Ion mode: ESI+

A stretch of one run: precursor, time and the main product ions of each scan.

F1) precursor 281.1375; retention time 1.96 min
• 281.1364	100
• 265.1416	22
• 264.1253	18
• 263.1227	11
• 252.1395	8
• 250.0792	18
• 247.1357	13
• 234.1368	9
• 223.0962	11
• 214.0662	9
• 204.0562	9
• 192.0897	9
• 180.0687	9
• 177.0915	8
• 168.0867	10
• 167.0693	9
• 165.0938	9
• 137.0582	8
• 131.0861	10
• 120.0807	8
• 110.9754	12
• 101.0586	9

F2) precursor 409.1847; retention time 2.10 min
• 409.1863	100
• 407.1885	2
• 407.1320	1
• 406.6767	3
• 392.1971	2
• 391.1925	12
• 390.1893	1
• 368.2301	5
• 349.1787	1
• 326.6598	1
• 279.1660	1
• 278.1568	2
• 247.1341	1
• 223.0913	2
• 213.0784	1
• 209.0812	1
• 205.0799	1
• 201.0179	1
• 190.1307	1
• 181.0544	1
• 174.0092	1
• 104.1069	1

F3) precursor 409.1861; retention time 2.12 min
• 409.1896	100
• 406.6779	1
• 393.2035	1
• 392.2039	2
• 391.1947	19
• 368.2329	3
• 321.1251	1
• 314.1479	1
• 279.1666	4
• 278.1606	9
• 232.1495	1
• 225.1048	3
• 223.0944	3
• 213.0788	2
• 209.0794	6
• 164.0551	1
• 151.0416	2
• 139.0537	2
• 136.0651	1
• 133.0257	1
• 123.0399	1
• 97.0264	1

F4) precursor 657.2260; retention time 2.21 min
• 464.6740	1
• 438.1146	1
• 436.2660	1
• 409.2285	2
• 284.1668	1
• 273.0288	9
• 272.0349	15
• 271.0315	100
• 267.1566	1
• 267.0939	1
• 265.1490	1
• 225.1512	3
• 207.1386	4
• 189.1237	1
• 175.1034	1
• 158.0108	3
• 157.0144	3
• 156.0116	41
• 108.0446	4
• 79.0555	1

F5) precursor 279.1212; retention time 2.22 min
• 279.1194	100
• 271.1222	8
• 263.1238	12
• 262.1386	19
• 243.1614	9
• 237.0100	8
• 223.0490	12
• 207.1365	18
• 203.0695	8
• 195.1712	8
• 194.0869	10
• 175.9773	9
• 161.0620	8
• 157.0847	8
• 157.0214	11
• 139.0528	15
• 123.0786	9
• 121.0309	9
• 114.0979	8
• 99.0417	12
• 97.0992	10
• 82.0700	8

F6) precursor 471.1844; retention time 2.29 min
• 471.1827	100
• 469.2499	12
• 469.1943	8
• 469.1584	5
• 468.2472	33
• 441.1657	2
• 335.1313	3
• 329.1160	3
• 313.1658	3
• 283.1476	8
• 251.1241	2
• 244.0839	3
• 234.0855	11
• 218.8926	2
• 185.0405	4
• 184.0778	3
• 179.0687	3
• 177.0728	3
• 163.0772	3
• 156.0093	2
• 153.0501	2
• 151.0327	2

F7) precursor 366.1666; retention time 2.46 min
• 366.1633	8
• 364.1959	6
• 349.1982	2
• 349.1596	2
• 278.1262	2
• 267.1473	4
• 261.1339	2
• 241.0694	2
• 235.1277	20
• 234.1855	2
• 234.1232	100
• 230.0699	2
• 207.1077	3
• 204.0615	3
• 164.0622	2
• 156.1048	2
• 150.0655	11
• 149.0570	5
• 123.0811	2
• 123.0466	2
• 108.0880	2
• 85.0269	2

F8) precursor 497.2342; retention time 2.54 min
• 497.2371	16
• 495.2411	100
• 438.2309	2
• 437.2375	10
• 411.2549	1
• 342.1512	1
• 339.1466	2
• 321.1342	2
• 303.1171	1
• 285.0257	1
• 281.1370	1
• 271.0994	1
• 253.1008	1
• 251.1272	2
• 207.1024	2
• 205.0861	3
• 191.1040	1
• 175.0607	1
• 151.0826	1
• 145.0552	2

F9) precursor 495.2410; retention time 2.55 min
• 495.2411	100
• 492.2827	1
• 438.2408	2
• 437.2336	7
• 307.1542	1
• 283.1489	1
• 282.1371	1
• 281.1374	1
• 267.1535	2
• 267.1212	1
• 265.1061	1
• 263.1254	1
• 252.1290	1
• 251.1263	2
• 249.1125	1
• 185.0785	1
• 181.0868	1
• 177.0938	1
• 163.0781	1
• 151.0403	1
• 145.0487	1
• 137.0596	1

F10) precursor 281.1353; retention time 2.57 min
• 281.1369	100
• 279.1262	4
• 265.1472	8
• 263.1404	8
• 247.1516	6
• 247.1224	4
• 245.1250	3
• 219.1494	3
• 211.0566	4
• 185.0750	5
• 159.0827	5
• 153.0556	6
• 149.0988	4
• 147.0958	6
• 139.1110	4
• 139.0761	3
• 139.0312	8
• 133.0826	5
• 123.0418	4
• 121.0647	3
• 99.0456	5
• 83.0475	4

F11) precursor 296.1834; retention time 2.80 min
• 279.1544	15
• 277.1411	13
• 261.1093	12
• 221.1400	12
• 221.1157	12
• 211.0975	12
• 181.0830	12
• 181.0464	14
• 179.0643	12
• 177.1110	42
• 169.0520	12
• 155.1010	48
• 149.0932	14
• 133.0866	100
• 133.0637	17
• 131.0825	16
• 124.0838	17
• 105.0689	12
• 102.0667	40
• 90.0639	15
• 89.0593	77
• 80.0546	43

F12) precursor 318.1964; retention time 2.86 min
• 283.1534	19
• 263.1634	4
• 199.1289	7
• 183.1030	6
• 177.1126	31
• 168.1081	5
• 167.0343	16
• 155.0982	16
• 146.0943	15
• 137.0612	6
• 134.0906	9
• 133.0871	82
• 124.0816	24
• 123.0817	4
• 111.0760	6
• 102.0681	34
• 100.0481	5
• 99.0448	10
• 90.0638	11
• 89.0601	100
• 87.0482	9
• 80.0542	17

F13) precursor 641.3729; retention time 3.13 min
• 641.3721	100
• 639.3275	7
• 638.4177	3
• 638.2831	2
• 621.2932	1
• 353.2036	1
• 351.1677	1
• 345.1728	1
• 339.1863	1
• 339.1399	1
• 337.1976	2
• 328.1956	1
• 326.2059	1
• 325.2032	2
• 281.1365	1
• 219.1023	1
• 184.0744	3
• 181.0473	1
• 179.0360	1
• 151.0745	1
• 143.1064	1
• 137.0570	1

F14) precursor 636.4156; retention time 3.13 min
• 636.4196	100
• 634.3643	17
• 620.3899	8
• 619.3917	31
• 581.2206	8
• 415.2495	8
• 391.1599	9
• 367.2104	26
• 367.1222	10
• 353.1928	9
• 351.2097	17
• 351.1829	12
• 337.1964	25
• 325.1993	17
• 323.1519	19
• 309.1673	10
• 295.1499	14
• 184.0744	9
• 181.0476	10
• 177.1144	10
• 133.0860	28
• 89.0582	17

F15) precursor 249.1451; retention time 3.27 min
• 249.1466	100
• 236.0918	3
• 233.2013	2
• 231.1281	3
• 208.0917	3
• 199.1420	3
• 199.0664	2
• 191.1112	5
• 189.1289	3
• 177.0878	4
• 171.1166	3
• 165.0534	3
• 155.0830	2
• 154.9732	2
• 154.0434	2
• 147.0913	4
• 136.1292	2
• 128.0445	2
• 127.0375	3
• 124.9900	4
• 123.0969	3
• 97.0970	3

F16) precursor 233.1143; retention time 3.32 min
• 233.1177	100
• 227.0925	8
• 221.0878	9
• 216.0815	6
• 215.1427	8
• 215.0688	13
• 215.0365	7
• 202.0728	7
• 197.1130	6
• 187.0997	6
• 177.0886	7
• 174.0909	7
• 174.0637	7
• 160.0830	6
• 151.0729	12
• 149.1322	6
• 141.0974	7
• 130.0707	7
• 125.0944	6
• 111.0602	7
• 110.9724	6
• 109.0267	6

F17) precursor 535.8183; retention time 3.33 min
• 535.8205	60
• 533.3461	21
• 533.3140	26
• 527.8071	51
• 527.3008	63
• 525.3251	47
• 524.8286	45
• 276.1556	24
• 265.1682	20
• 254.1454	27
• 249.1369	19
• 232.1279	51
• 221.1405	40
• 210.1155	66
• 189.0425	26
• 188.1018	32
• 178.1193	19
• 177.1104	100
• 166.0898	33
• 144.0751	23
• 133.0856	97
• 89.0584	64

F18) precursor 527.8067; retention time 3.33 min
• 527.8096	9
• 526.2677	9
• 525.3096	16
• 525.2694	20
• 516.3054	11
• 254.1426	16
• 243.1530	9
• 232.1276	11
• 221.1401	22
• 210.1179	19
• 199.1245	27
• 188.1022	32
• 177.1113	66
• 175.1064	10
• 166.0891	35
• 155.1020	10
• 144.0778	23
• 137.0590	13
• 134.0885	18
• 133.0850	100
• 102.0667	12
• 89.0595	93

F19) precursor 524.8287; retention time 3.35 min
• 523.2832	75
• 522.2842	22
• 522.2308	13
• 279.1713	22
• 267.1560	12
• 243.1548	26
• 232.1293	17
• 221.1385	39
• 210.1189	30
• 199.1268	24
• 188.1033	41
• 183.1007	15
• 181.0492	41
• 179.1071	12
• 177.1115	67
• 166.0884	37
• 133.0848	100
• 123.0769	14
• 99.0445	19
• 89.0595	77
• 87.0450	32
• 80.0565	17

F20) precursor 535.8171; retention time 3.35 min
• 533.3332	12
• 533.2717	15
• 527.8079	30
• 527.3067	44
• 309.1678	21
• 269.0842	12
• 254.1434	31
• 232.1313	31
• 221.1331	13
• 217.1214	12
• 210.1185	23
• 188.1030	20
• 177.1096	39
• 166.0886	13
• 163.0738	19
• 143.1011	13
• 133.0842	100
• 124.0788	18
• 103.0373	13
• 102.0682	34
• 89.0594	58
• 87.0432	22

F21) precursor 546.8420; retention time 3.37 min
• 546.8460	11
• 545.2836	15
• 545.2274	20
• 538.3354	19
• 309.1868	14
• 289.1795	10
• 265.1613	12
• 254.1441	10
• 247.1349	12
• 243.1485	18
• 221.1387	64
• 199.1250	17
• 188.1030	39
• 177.1122	45
• 166.0879	27
• 151.0367	11
• 144.0741	31
• 133.0850	100
• 125.0940	11
• 124.0804	19
• 117.0882	11
• 89.0595	82

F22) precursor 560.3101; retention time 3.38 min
• 560.3088	100
• 558.3265	8
• 557.8304	7
• 557.3003	9
• 550.3256	4
• 549.8210	8
• 549.3142	8
• 489.2809	2
• 349.1911	2
• 323.1687	2
• 276.1542	4
• 254.1408	4
• 232.1296	4
• 210.1175	6
• 188.1034	4
• 177.1082	3
• 166.0901	3
• 163.1092	3
• 155.1032	3
• 147.1159	2
• 133.0861	10
• 89.0602	11

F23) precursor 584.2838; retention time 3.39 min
• 584.2834	32
• 582.7211	1
• 582.3216	100
• 582.2350	2
• 581.3491	12
• 581.2989	5
• 580.8141	1
• 209.0783	1
• 207.0671	1
• 185.0783	2
• 184.0724	38
• 179.0678	1
• 125.0013	2
• 89.0585	2

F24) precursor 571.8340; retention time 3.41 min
• 570.3027	40
• 569.3282	4
• 569.2899	3
• 568.8468	2
• 552.3215	2
• 265.1704	2
• 254.1457	2
• 232.1290	4
• 221.1387	4
• 210.1159	4
• 199.1298	5
• 188.1033	3
• 185.0775	5
• 184.0732	100
• 177.1119	12
• 166.0919	3
• 155.0952	2
• 144.0773	5
• 133.0845	20
• 124.9998	6
• 89.0590	15
• 87.0444	3

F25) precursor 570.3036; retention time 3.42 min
• 570.3029	51
• 568.3240	6
• 568.2712	3
• 567.3063	11
• 276.1566	2
• 243.1486	4
• 232.1288	2
• 221.1372	5
• 210.1198	4
• 199.1248	3
• 188.1029	4
• 185.0774	8
• 184.0732	100
• 177.1139	10
• 166.0924	4
• 155.1016	2
• 144.0780	3
• 143.1033	3
• 133.0843	14
• 124.9985	4
• 89.0594	13
• 87.0455	3

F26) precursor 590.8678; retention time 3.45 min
• 589.3154	39
• 582.3528	18
• 353.2099	15
• 349.1808	20
• 307.1693	67
• 283.1753	21
• 276.1562	17
• 243.1540	15
• 232.1281	17
• 221.1399	86
• 199.1236	37
• 177.1107	62
• 173.0601	18
• 166.0908	34
• 144.0778	22
• 133.0865	90
• 133.0667	19
• 133.0484	28
• 131.0715	15
• 107.0484	25
• 89.0588	100
• 87.0445	36

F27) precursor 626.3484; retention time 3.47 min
• 626.3499	100
• 624.3714	18
• 624.0316	12
• 623.8690	21
• 623.3407	16
• 623.0322	48
• 622.0253	3
• 616.3649	2
• 615.8558	8
• 615.3604	15
• 541.0052	3
• 289.9474	2
• 276.1572	5
• 254.1447	5
• 232.1308	6
• 221.1382	2
• 210.1154	4
• 184.0739	3
• 177.1131	5
• 166.0886	4
• 133.0863	8
• 89.0588	7

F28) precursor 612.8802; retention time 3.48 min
• 612.8826	14
• 611.3374	39
• 610.3379	14
• 610.2894	14
• 609.3199	20
• 604.3674	21
• 309.1886	12
• 283.1689	11
• 265.1646	13
• 254.1434	20
• 232.1277	24
• 221.1394	58
• 210.1150	15
• 199.1281	17
• 188.1038	34
• 184.0691	17
• 177.1109	63
• 166.0919	15
• 144.0789	19
• 133.0849	100
• 125.0953	13
• 89.0588	68

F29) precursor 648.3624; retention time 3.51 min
• 648.3611	100
• 646.3877	27
• 645.8827	29
• 645.3506	7
• 638.3699	4
• 637.8752	7
• 637.3680	7
• 392.2033	2
• 337.1993	2
• 298.1745	2
• 276.1611	2
• 232.1324	3
• 221.1381	3
• 210.1169	2
• 188.1033	3
• 178.1139	2
• 177.1147	3
• 166.0874	5
• 144.0747	4
• 133.0874	8
• 89.0589	8
• 87.0437	2

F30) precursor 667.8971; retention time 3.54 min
• 667.8949	100
• 666.3640	8
• 665.9214	16
• 665.4207	34
• 665.3416	15
• 659.8876	40
• 659.3879	40
• 657.4118	14
• 656.9086	24
• 367.2148	10
• 365.1966	11
• 337.2025	14
• 265.1493	13
• 254.1461	16
• 210.1128	18
• 188.1024	8
• 184.0775	17
• 181.1200	8
• 177.1123	37
• 133.0849	37
• 89.0589	26
• 87.0433	14

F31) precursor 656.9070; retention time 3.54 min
• 656.8984	12
• 655.3445	53
• 654.3237	53
• 653.3842	19
• 653.3287	11
• 333.2108	9
• 298.1717	10
• 265.1595	20
• 254.1432	16
• 232.1297	10
• 221.1381	32
• 210.1174	13
• 207.1366	17
• 185.0790	10
• 184.0740	62
• 177.1153	51
• 167.0726	14
• 166.0925	16
• 144.0776	11
• 133.0865	100
• 131.0694	13
• 89.0594	76

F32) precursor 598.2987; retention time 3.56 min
• 598.2994	100
• 596.3457	2
• 595.3447	5
• 186.0732	2
• 185.0771	7
• 184.0732	99
• 124.9986	5
• 89.0578	1
• 86.0960	2

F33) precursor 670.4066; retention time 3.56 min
• 668.3973	19
• 668.3585	18
• 667.9028	18
• 667.3576	31
• 389.1814	12
• 371.1682	16
• 309.1901	22
• 287.1758	14
• 265.1422	100
• 243.1524	37
• 227.1305	14
• 222.1414	15
• 221.1382	49
• 199.1242	21
• 191.1060	13
• 177.1116	88
• 155.0986	32
• 133.0857	99
• 102.0674	14
• 89.0590	61
• 87.0434	12
• 80.0550	11

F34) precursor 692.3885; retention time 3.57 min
• 692.3880	100
• 690.4120	27
• 689.9070	39
• 689.3793	8
• 682.4096	3
• 681.8954	8
• 681.3939	8
• 393.2245	2
• 367.2050	3
• 365.1931	3
• 352.2107	2
• 351.2145	10
• 349.1996	3
• 265.1662	2
• 254.1431	4
• 210.1152	4
• 188.1032	4
• 177.1097	5
• 144.0806	2
• 143.1037	2
• 133.0864	8
• 89.0588	5

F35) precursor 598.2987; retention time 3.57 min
• 598.2989	100
• 596.3479	2
• 596.3167	3
• 595.3530	5
• 595.3014	2
• 299.1077	1
• 185.0755	6
• 184.0731	96
• 167.0699	1
• 125.0971	1
• 124.9995	3

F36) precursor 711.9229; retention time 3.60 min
• 711.9222	100
• 709.9456	37
• 709.4429	44
• 709.3873	16
• 708.3648	11
• 704.4173	9
• 703.9125	20
• 703.4135	21
• 701.4363	10
• 700.9351	19
• 481.2532	9
• 383.2039	8
• 365.1980	9
• 351.2136	21
• 349.1584	13
• 221.1379	16
• 184.0727	9
• 177.1127	29
• 166.0913	10
• 144.0772	17
• 133.0858	17
• 89.0609	23

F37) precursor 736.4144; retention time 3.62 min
• 736.4152	100
• 734.4406	31
• 733.9362	40
• 733.4056	10
• 726.9298	2
• 726.4341	4
• 725.9609	2
• 725.9178	4
• 725.4231	5
• 405.1854	2
• 391.2102	3
• 381.1900	2
• 351.2115	8
• 287.1831	2
• 244.1341	2
• 184.0754	4
• 177.1136	2
• 166.0890	3
• 144.0760	4
• 133.0870	10
• 131.0678	2
• 89.0595	5

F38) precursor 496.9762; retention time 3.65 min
• 495.2960	35
• 495.2560	20
• 494.2859	28
• 479.2918	14
• 221.1367	26
• 215.1265	12
• 210.1177	12
• 199.1217	20
• 188.1036	31
• 183.1054	10
• 177.1127	67
• 166.0902	29
• 155.1012	20
• 146.0934	10
• 144.0759	24
• 133.0863	100
• 131.0730	11
• 124.0811	25
• 102.0683	35
• 89.0590	84
• 87.0447	13
• 80.0549	13

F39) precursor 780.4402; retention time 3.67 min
• 780.4418	100
• 778.4607	27
• 777.9618	36
• 777.4293	5
• 771.4722	2
• 770.4490	2
• 769.9552	5
• 769.4455	5
• 745.4003	2
• 452.2614	2
• 449.2406	2
• 351.2143	3
• 351.1744	2
• 303.1323	2
• 233.0777	2
• 221.1383	2
• 191.0718	2
• 188.1035	2
• 184.0734	2
• 177.1153	3
• 133.0840	5
• 89.0610	4

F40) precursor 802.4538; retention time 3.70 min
• 802.4532	100
• 800.4737	19
• 799.9754	25
• 799.4440	9
• 798.4926	3
• 792.4719	2
• 791.4590	3
• 789.9991	2
• 772.4823	2
• 611.2177	4
• 443.1566	2
• 427.1913	2
• 420.1973	2
• 403.1072	2
• 316.1588	2
• 249.1123	2
• 221.1374	3
• 177.1121	4
• 167.0707	2
• 133.0831	5
• 123.0432	2
• 89.0605	3

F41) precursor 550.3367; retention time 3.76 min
• 550.3311	49
• 548.3210	18
• 548.2860	18
• 547.2823	35
• 535.3358	18
• 533.3012	32
• 494.2633	18
• 267.1585	24
• 251.1627	21
• 243.1554	20
• 199.1231	54
• 190.1185	24
• 184.0731	19
• 177.1122	49
• 168.1068	26
• 155.1008	52
• 146.0938	20
• 137.0564	22
• 133.0850	100
• 124.0813	34
• 102.0681	36
• 89.0586	35

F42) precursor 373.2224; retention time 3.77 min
• 373.2194	100
• 371.2030	7
• 299.1724	6
• 291.1928	6
• 233.1623	6
• 232.1942	7
• 214.0540	6
• 209.1150	7
• 195.1392	6
• 193.1053	7
• 191.1023	8
• 171.1029	13
• 157.0858	13
• 153.0919	7
• 129.0914	9
• 125.0953	16
• 123.0825	7
• 111.0813	15
• 109.0656	13
• 107.0851	12
• 103.0550	6
• 83.0851	18

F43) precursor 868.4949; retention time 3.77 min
• 868.4965	100
• 866.5250	19
• 866.0178	17
• 865.4915	5
• 865.4495	6
• 744.4012	5
• 551.2988	5
• 537.3010	5
• 489.2851	5
• 481.2409	5
• 465.2611	4
• 453.2581	5
• 429.1764	4
• 407.1895	5
• 342.1401	4
• 331.1465	4
• 265.1564	5
• 212.1366	4
• 188.1047	6
• 153.0959	5
• 133.0852	5
• 89.0575	7

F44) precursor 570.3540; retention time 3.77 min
• 568.3788	21
• 568.3228	56
• 567.3147	100
• 567.2766	29
• 451.2358	19
• 271.1705	16
• 265.1641	31
• 251.1572	17
• 221.1362	37
• 210.1178	18
• 199.1257	21
• 188.1033	36
• 184.0733	17
• 181.0467	19
• 177.1121	62
• 175.0945	17
• 168.1102	18
• 166.0900	32
• 146.0955	21
• 133.0863	80
• 102.0672	25
• 89.0630	27

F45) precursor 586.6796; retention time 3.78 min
• 584.3184	36
• 583.3098	20
• 571.3563	18
• 554.3131	13
• 327.1494	16
• 254.1415	30
• 243.1504	16
• 210.1190	21
• 201.1480	28
• 199.1248	14
• 188.0999	15
• 184.0737	13
• 177.1134	85
• 166.0941	26
• 155.0993	49
• 146.0956	36
• 144.0782	23
• 137.0944	18
• 133.0852	86
• 124.0820	13
• 89.0595	100
• 87.0466	26

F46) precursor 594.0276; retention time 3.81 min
• 592.3237	14
• 592.2755	17
• 591.3599	30
• 591.3075	49
• 417.1532	14
• 393.2306	14
• 294.1012	14
• 265.1640	16
• 221.1390	18
• 199.1233	15
• 191.0707	30
• 184.0732	70
• 183.1007	17
• 181.0474	22
• 177.1133	29
• 155.1016	19
• 133.0841	100
• 125.0953	13
• 124.0812	38
• 107.0846	17
• 89.0597	46
• 87.0462	27

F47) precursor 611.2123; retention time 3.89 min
• 609.3277	66
• 608.3157	46
• 417.1555	37
• 385.1295	46
• 369.1263	17
• 356.1164	18
• 355.1177	100
• 353.1047	27
• 333.2049	18
• 324.0941	25
• 323.0915	97
• 295.0898	30
• 265.0773	30
• 263.0878	19
• 193.0921	21
• 191.0669	52
• 184.0760	70
• 181.0485	37
• 167.0785	42
• 153.0533	34
• 137.0602	24
• 125.0595	19

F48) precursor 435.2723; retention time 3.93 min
• 435.2704	100
• 433.2526	21
• 433.2231	19
• 417.2541	3
• 417.2320	2
• 415.1954	2
• 401.2234	3
• 389.2207	2
• 377.2336	3
• 377.1800	2
• 333.1868	2
• 319.1524	3
• 251.1272	2
• 245.1481	2
• 231.1210	2
• 227.1286	2
• 221.1198	2
• 213.1142	2
• 177.1221	2
• 171.1031	2
• 157.0852	2
• 145.0987	2

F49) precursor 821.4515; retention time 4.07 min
• 821.4505	100
• 819.4110	7
• 641.2146	6
• 512.2318	7
• 493.2383	7
• 491.2932	6
• 491.2197	7
• 483.2496	6
• 452.2764	8
• 451.2762	6
• 421.2515	8
• 421.1752	6
• 409.2287	6
• 393.1587	7
• 391.2076	7
• 376.2189	7
• 263.0941	7
• 255.1913	7
• 184.0765	11
• 180.1010	8
• 167.0675	11
• 121.1024	6

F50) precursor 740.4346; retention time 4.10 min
• 740.4312	55
• 738.4044	6
• 738.3655	7
• 737.4235	6
• 737.3836	7
• 722.4218	5
• 720.3627	3
• 704.4167	3
• 622.3351	4
• 582.2990	3
• 367.1075	4
• 355.1174	3
• 351.1729	3
• 333.2066	3
• 261.1460	3
• 228.1061	3
• 185.0756	5
• 184.0730	100
• 183.0959	3
• 165.0926	3
• 123.0819	3
• 89.0599	4

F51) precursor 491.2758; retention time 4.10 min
• 489.2808	48
• 489.2429	100
• 488.2816	20
• 475.2750	20
• 473.2452	25
• 471.2571	56
• 453.2456	42
• 435.2381	38
• 335.1811	58
• 283.1526	66
• 265.1416	35
• 245.1401	27
• 231.1311	22
• 227.1275	70
• 223.1259	22
• 211.1303	20
• 191.1086	21
• 133.0875	20
• 125.0965	20
• 123.0767	20
• 107.0836	24
• 93.0703	20

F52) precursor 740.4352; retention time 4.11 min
• 740.4343	85
• 738.4286	8
• 738.3517	3
• 737.4561	5
• 737.4096	9
• 737.3213	3
• 722.4114	5
• 551.2538	4
• 535.7906	3
• 445.2198	3
• 418.2332	3
• 396.2410	3
• 381.1790	5
• 359.1721	3
• 355.1167	3
• 349.1817	3
• 347.1803	3
• 219.1011	3
• 185.0773	4
• 184.0728	100
• 127.0399	3
• 124.9970	8

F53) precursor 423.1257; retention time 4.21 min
• 423.1239	56
• 421.2483	20
• 421.2213	29
• 408.2420	5
• 403.2517	8
• 287.0185	31
• 286.0259	7
• 285.0199	100
• 249.1470	4
• 235.1317	6
• 196.1308	4
• 177.0899	5
• 156.0101	15
• 153.0901	6
• 140.1153	5
• 139.1125	53
• 125.0983	8
• 123.0412	9
• 108.0439	6
• 95.0855	5
• 89.0618	4
• 83.0497	6

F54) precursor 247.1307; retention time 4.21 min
• 247.1310	100
• 241.0695	7
• 239.1281	8
• 238.1290	7
• 217.1157	7
• 213.0290	6
• 201.0714	7
• 190.1587	7
• 187.0753	8
• 179.0369	7
• 178.9768	7
• 177.0652	7
• 176.0937	9
• 147.0541	7
• 143.0835	6
• 142.0819	6
• 135.0792	8
• 121.1017	8
• 121.0592	6
• 107.0830	6
• 91.0547	10
• 83.0900	10

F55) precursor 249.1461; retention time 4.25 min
• 249.1464	100
• 246.1308	6
• 237.0822	4
• 231.1263	5
• 227.0531	3
• 225.0894	3
• 219.1407	3
• 213.1174	3
• 202.1199	4
• 197.1310	5
• 192.1109	3
• 168.1079	3
• 160.9836	4
• 147.1093	4
• 141.0885	3
• 133.1038	4
• 127.0489	4
• 121.0628	7
• 119.0804	4
• 111.0412	3
• 111.0194	4
• 95.0825	5

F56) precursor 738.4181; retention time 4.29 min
• 738.4182	49
• 736.4222	16
• 736.3394	6
• 735.4153	19
• 615.3324	5
• 485.2953	4
• 475.2643	5
• 419.2335	4
• 411.2369	4
• 410.1859	4
• 407.2034	5
• 403.2633	4
• 393.2273	6
• 393.2062	5
• 357.1564	4
• 354.1964	5
• 209.1538	9
• 192.1054	5
• 186.0783	5
• 185.0785	6
• 184.0727	100
• 124.9988	4

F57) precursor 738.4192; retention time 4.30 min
• 738.4144	45
• 736.4070	16
• 735.4286	16
• 721.4632	5
• 700.4010	5
• 619.3718	4
• 527.2186	4
• 521.2855	4
• 424.1327	4
• 412.2341	5
• 407.2103	6
• 388.6894	4
• 349.1954	6
• 331.1926	4
• 225.1091	4
• 187.1073	4
• 185.0783	16
• 184.0741	100
• 181.0857	4
• 173.0862	4
• 124.9992	6
• 123.0809	4

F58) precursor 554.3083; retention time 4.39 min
• 554.3079	88
• 552.3234	30
• 552.2893	23
• 551.3913	13
• 551.3206	100
• 519.3343	9
• 437.2251	9
• 393.2321	12
• 349.1988	13
• 335.1774	28
• 245.1441	10
• 227.1263	9
• 223.1265	9
• 205.1225	9
• 185.0753	18
• 184.0738	87
• 183.1004	11
• 167.1072	15
• 153.0902	20
• 149.0992	12
• 143.1046	11
• 119.0862	12

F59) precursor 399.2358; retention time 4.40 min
• 399.2397	100
• 380.2993	14
• 380.2570	15
• 260.1474	13
• 227.1248	31
• 209.1539	14
• 209.1151	37
• 195.1003	13
• 183.1404	12
• 183.1047	13
• 179.1416	16
• 177.0935	19
• 175.1064	12
• 171.1021	24
• 167.1436	13
• 167.0759	12
• 153.0904	29
• 149.0934	13
• 142.0800	15
• 111.0801	16
• 99.0436	14
• 97.0987	19

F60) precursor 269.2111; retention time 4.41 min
• 269.2084	52
• 258.0966	10
• 252.2003	29
• 251.2015	100
• 235.2041	14
• 235.1409	9
• 234.1908	15
• 233.1964	20
• 229.1155	9
• 226.1335	10
• 215.1858	14
• 195.0418	9
• 191.0749	13
• 163.1520	15
• 147.1176	19
• 137.0850	9
• 123.1205	10
• 119.0877	11
• 109.1046	15
• 107.0847	11
• 95.0847	27
• 81.0685	16

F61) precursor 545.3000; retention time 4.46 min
• 545.3009	35
• 543.3081	43
• 543.2606	27
• 542.3344	17
• 528.2831	19
• 525.3156	18
• 511.3231	24
• 416.2383	24
• 415.2284	92
• 333.1787	22
• 245.1418	22
• 227.1284	100
• 193.1199	20
• 184.0725	28
• 177.1220	20
• 153.0896	24
• 151.1067	25
• 143.1070	30
• 125.0952	30
• 123.0804	38
• 107.0832	23
• 97.0996	20

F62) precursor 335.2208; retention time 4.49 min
• 335.2183	100
• 333.2080	14
• 333.1645	7
• 319.1989	4
• 317.2061	11
• 315.1831	4
• 302.1818	4
• 267.1103	3
• 256.1556	4
• 251.1280	4
• 240.1203	3
• 233.2095	3
• 227.0621	3
• 187.1419	4
• 187.1204	4
• 184.0516	3
• 167.1124	3
• 145.0766	4
• 138.1303	4
• 130.0613	4
• 125.0951	5
• 97.0991	3

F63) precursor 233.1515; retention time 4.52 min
• 233.1523	100
• 216.9740	6
• 216.1458	8
• 215.1774	4
• 209.0980	6
• 209.0200	6
• 207.0713	4
• 203.0934	4
• 193.1240	6
• 192.1080	6
• 191.1169	5
• 175.0749	4
• 168.0703	6
• 153.0636	5
• 153.0286	7
• 147.0836	8
• 134.0591	5
• 127.0037	6
• 121.0657	10
• 113.0950	8
• 98.9861	6
• 83.0482	6
